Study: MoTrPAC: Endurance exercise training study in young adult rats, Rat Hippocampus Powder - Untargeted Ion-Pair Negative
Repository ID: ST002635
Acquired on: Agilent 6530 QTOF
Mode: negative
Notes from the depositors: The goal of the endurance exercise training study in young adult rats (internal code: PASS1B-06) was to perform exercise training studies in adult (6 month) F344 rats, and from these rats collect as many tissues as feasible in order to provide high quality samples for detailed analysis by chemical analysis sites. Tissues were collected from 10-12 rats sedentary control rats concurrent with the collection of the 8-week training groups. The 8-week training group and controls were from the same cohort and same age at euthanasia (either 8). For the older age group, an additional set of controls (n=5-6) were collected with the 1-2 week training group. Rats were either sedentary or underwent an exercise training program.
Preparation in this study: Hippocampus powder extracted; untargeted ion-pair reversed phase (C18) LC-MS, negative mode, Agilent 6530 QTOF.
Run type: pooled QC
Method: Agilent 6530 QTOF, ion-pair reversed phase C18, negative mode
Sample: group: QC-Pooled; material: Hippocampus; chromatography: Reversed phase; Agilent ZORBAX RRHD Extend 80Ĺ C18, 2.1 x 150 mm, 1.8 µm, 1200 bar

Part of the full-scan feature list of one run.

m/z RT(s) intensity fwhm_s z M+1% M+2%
1043.042 848 1.7e3 19 - - -
1195.061 848 1.7e3 29 - - -
1017.038 848 1.7e3 11 - - -
1049.048 848 1.6e3 21 - - -
1037.044 848 1.6e3 9 - - -
1069.040 848 1.6e3 21 - - -
1015.042 848 1.6e3 20 - - -
1059.037 848 1.5e3 19 - - -
1005.035 848 1.4e3 14 - - -
1028.055 848 1.4e3 14 - - -
1144.063 848 1.4e3 9 - - -
1019.038 848 1.4e3 15 - - -
1001.036 848 1.3e3 13 - - -
1179.057 849 2.1e3 22 - - -
1173.062 849 2.1e3 16 - - -
1177.071 849 2.1e3 11 - - -
1119.054 849 2.0e3 17 - - -
1149.051 849 2.0e3 22 - - -
1113.053 849 1.9e3 18 1 74 -
1105.053 849 1.9e3 13 - - -
1145.052 849 1.8e3 17 - - -
1063.055 849 1.8e3 19 - - -
1193.058 849 1.8e3 11 - - -
1041.040 849 1.4e3 18 - - -
1184.068 849 1.4e3 13 - - -
1067.043 849 1.4e3 16 - - -
1134.056 849 1.4e3 10 - - -
1062.056 849 1.2e3 12 - - -
1190.101 850 2.7e3 26 - - -
1139.060 850 1.9e3 21 - - -
1155.050 850 1.9e3 12 - - -
1103.047 850 1.9e3 21 - - -
1107.051 850 1.8e3 11 - - -
1167.054 850 1.7e3 23 - - -
1121.048 850 1.7e3 24 1 97 -
1163.057 850 1.7e3 25 - - -
1080.063 850 1.6e3 14 - - -
982.044 850 1.6e3 5 - - -
415.353 850 1.4e3 7 - - -
1129.049 851 2.1e3 14 - - -
1085.054 851 2.0e3 22 - - -
1099.050 851 1.9e3 15 - - -
1158.058 851 1.7e3 7 - - -
1159.046 851 1.7e3 10 - - -
1053.044 851 1.5e3 24 - - -
975.042 851 1.4e3 4 - - -
1188.081 851 1.4e3 8 - - -
1011.036 851 1.3e3 15 - - -
1051.045 851 1.3e3 18 - - -
1016.045 851 1.2e3 14 - - -
1081.718 852 4.1e3 27 - - -
1169.057 852 1.8e3 26 1 89 98
1196.069 852 1.7e3 16 - - -
1073.047 852 1.7e3 24 - - -
1029.045 852 1.6e3 17 - - -
1047.032 852 1.5e3 17 - - -
1032.054 852 1.4e3 17 - - -
1010.048 852 1.4e3 10 - - -
1018.046 852 1.3e3 10 - - -
939.029 852 1.2e3 7 - - -
992.053 852 1.2e3 20 - - -
469.026 852 1.2e3 7 - - -
656.831 853 4.0e3 42 - - -
484.276 853 3.3e3 15 - - -
1135.048 853 2.2e3 7 1 74 87
953.046 853 2.1e3 62 - - -
1115.041 853 2.0e3 11 - - -
1151.055 853 1.9e3 19 - - -
1057.042 853 1.9e3 18 1 79 -
1125.047 853 1.9e3 10 - - -
1081.046 853 1.8e3 22 - - -
1075.052 853 1.7e3 17 1 88 -
1061.043 853 1.7e3 19 - - -
1124.057 853 1.6e3 10 - - -
1168.070 853 1.6e3 19 - - -
1146.071 853 1.6e3 12 - - -
997.040 853 1.4e3 7 1 73 -
947.032 853 1.4e3 4 - - -
1007.045 853 1.4e3 22 - - -
1021.035 853 1.3e3 11 - - -
1006.041 853 1.3e3 8 - - -
471.263 854 5.0e3 17 - - -
572.311 854 3.1e3 16 - - -
1157.056 854 2.3e3 24 - - -
1183.056 854 2.1e3 21 - - -
1191.073 854 2.1e3 16 - - -
1181.056 854 2.0e3 23 - - -
1048.051 854 2.0e3 12 - - -
1077.052 854 2.0e3 22 - - -
1127.049 854 1.9e3 15 - - -
1070.058 854 1.9e3 10 - - -
1141.044 854 1.9e3 5 - - -
1097.037 854 1.8e3 8 - - -
1090.060 854 1.8e3 15 1 109 106
1087.047 854 1.7e3 17 - - -
1102.065 854 1.7e3 14 - - -
1154.065 854 1.6e3 15 - - -
1066.050 854 1.6e3 7 - - -
1052.048 854 1.6e3 17 - - -
1072.059 854 1.6e3 12 - - -
1130.066 854 1.5e3 17 - - -
1031.032 854 1.5e3 7 - - -
1023.039 854 1.5e3 11 1 88 -
1050.062 854 1.5e3 12 - - -
976.047 854 1.3e3 7 - - -
989.035 854 1.3e3 23 - - -
1111.053 855 1.9e3 17 - - -
1126.067 855 1.6e3 10 - - -
1074.049 855 1.4e3 11 - - -
938.037 855 1.3e3 13 - - -
1013.013 855 1.2e3 11 - - -
1068.020 856 1.7e3 33 - - -
1080.034 856 1.5e3 14 - - -
991.013 856 1.3e3 12 - - -
741.783 857 4.3e3 5 - - -
1161.011 857 2.3e3 7 - - -
1135.004 857 2.0e3 5 - - -
1122.016 857 1.9e3 6 - - -
1125.003 857 1.9e3 6 - - -
1153.011 857 1.8e3 11 - - -
1163.018 857 1.7e3 19 - - -
1076.019 857 1.6e3 12 - - -
998.030 857 1.6e3 12 - - -
1006.016 857 1.5e3 11 - - -
956.008 857 1.5e3 7 - - -
976.991 857 1.3e3 6 - - -
947.002 857 1.2e3 11 - - -
1190.060 858 3.3e3 23 - - -
1169.020 858 2.1e3 17 - - -
1084.021 858 2.1e3 10 - - -
1198.027 858 2.1e3 18 - - -
1137.019 858 2.1e3 15 1 94 -
434.271 858 2.0e3 6 - - -
1129.013 858 1.9e3 17 - - -
1188.028 858 1.9e3 29 - - -
1106.999 858 1.9e3 11 - - -
1112.026 858 1.9e3 16 - - -
1149.012 858 1.8e3 22 - - -
1159.007 858 1.8e3 5 - - -
1026.995 858 1.8e3 6 - - -
1074.020 858 1.7e3 22 - - -
1082.015 858 1.7e3 29 - - -
1103.007 858 1.7e3 22 - - -
1095.012 858 1.7e3 11 - - -
1117.012 858 1.7e3 12 - - -
1052.013 858 1.6e3 11 - - -
472.244 858 1.6e3 5 - - -
1133.004 858 1.6e3 14 - - -
1056.017 858 1.6e3 23 - - -
1061.009 858 1.6e3 6 - - -
1091.009 858 1.6e3 22 - - -
1046.013 858 1.5e3 11 - - -
974.012 858 1.4e3 27 - - -
964.001 858 1.2e3 14 1 91 -
967.017 858 1.2e3 28 - - -
1157.004 859 2.2e3 10 - - -
1160.023 859 2.2e3 10 - - -
1146.016 859 2.0e3 5 1 104 -
1062.014 859 2.0e3 16 - - -
1044.015 859 2.0e3 28 - - -
1173.015 859 1.9e3 21 - - -
1140.025 859 1.8e3 22 - - -
1114.019 859 1.7e3 31 - - -
1156.023 859 1.7e3 6 - - -
1022.016 859 1.6e3 26 - - -
1020.012 859 1.6e3 8 - - -
1002.010 859 1.5e3 27 1 75 -
1069.007 859 1.3e3 7 - - -
1016.022 860 1.7e3 15 - - -
1162.067 860 1.6e3 13 - - -
1010.009 861 2.3e3 11 1 53 -
1197.028 861 2.1e3 20 - - -
1122.030 861 1.9e3 8 - - -
1151.021 861 1.9e3 19 - - -
1182.021 861 1.8e3 22 1 109 -
1057.004 861 1.8e3 5 - - -
1053.009 861 1.7e3 14 - - -
1113.022 861 1.5e3 6 - - -
1050.018 861 1.3e3 12 - - -
972.014 861 1.2e3 14 - - -
859.971 862 4.4e3 8 - - -
978.145 862 4.3e3 4 - - -
130.940 862 2.6e3 18 - - -
1114.894 862 2.3e3 7 - - -
1120.026 862 2.2e3 15 - - -
1092.019 862 2.1e3 26 - - -
432.116 862 2.1e3 6 - - -
1166.029 862 2.1e3 26 - - -
1168.025 862 2.0e3 23 - - -
1193.021 862 1.9e3 12 - - -
1030.007 862 1.9e3 11 - - -
1192.040 862 1.8e3 12 - - -
1185.027 862 1.8e3 12 - - -
1170.025 862 1.8e3 25 - - -
1154.030 862 1.7e3 26 - - -
1024.014 862 1.7e3 14 - - -
1108.024 862 1.7e3 12 - - -
1008.012 862 1.7e3 19 - - -
1064.117 862 1.6e3 7 - - -
938.014 862 1.3e3 9 - - -
